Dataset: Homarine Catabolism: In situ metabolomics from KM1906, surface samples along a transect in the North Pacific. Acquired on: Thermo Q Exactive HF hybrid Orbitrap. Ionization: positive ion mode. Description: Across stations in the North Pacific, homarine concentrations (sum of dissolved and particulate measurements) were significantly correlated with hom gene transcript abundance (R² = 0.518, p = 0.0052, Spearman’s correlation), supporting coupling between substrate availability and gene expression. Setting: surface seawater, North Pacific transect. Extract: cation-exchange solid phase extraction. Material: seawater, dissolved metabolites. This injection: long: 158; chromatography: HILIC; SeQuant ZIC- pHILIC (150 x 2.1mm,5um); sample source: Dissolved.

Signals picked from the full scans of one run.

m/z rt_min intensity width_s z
145.170 4.63 1.7e4 21 -
252.026 4.63 1.7e4 8 -
181.122 4.63 1.6e4 5 -
428.276 4.65 2.3e4 5 -
234.134 4.65 2.0e4 19 -
275.277 4.65 1.8e4 15 -
388.212 4.66 3.6e4 62 -
709.516 4.66 2.7e4 27 -
218.073 4.66 2.6e4 39 -
278.903 4.66 2.5e4 60 -
126.075 4.66 2.2e4 109 -
356.280 4.66 2.2e4 36 -
183.998 4.66 1.9e4 9 -
113.079 4.66 1.8e4 10 -
251.985 4.66 1.6e4 8 -
273.089 4.68 8.8e4 32 -
154.050 4.68 3.2e4 19 -
96.289 4.68 2.6e4 14 -
150.085 4.68 2.4e4 26 -
123.041 4.68 2.1e4 64 -
136.112 4.68 1.6e4 7 -
150.055 4.69 5.8e4 29 -
268.104 4.69 4.9e4 33 -
199.054 4.69 2.5e4 17 -
178.986 4.69 2.4e4 48 -
145.986 4.69 2.1e4 36 -
122.060 4.69 2.0e4 36 -
284.295 4.69 1.9e4 5 -
222.113 4.69 1.8e4 6 -
93.041 4.71 5.6e4 124 -
68.050 4.71 2.8e4 86 -
230.085 4.71 2.1e4 28 -
680.481 4.72 3.4e4 21 -
246.134 4.72 2.6e4 30 -
218.937 4.72 2.3e4 65 -
193.095 4.72 2.2e4 4 -
264.160 4.72 2.1e4 25 -
278.212 4.72 1.9e4 40 -
97.051 4.74 3.6e4 14 -
209.102 4.74 2.6e4 32 -
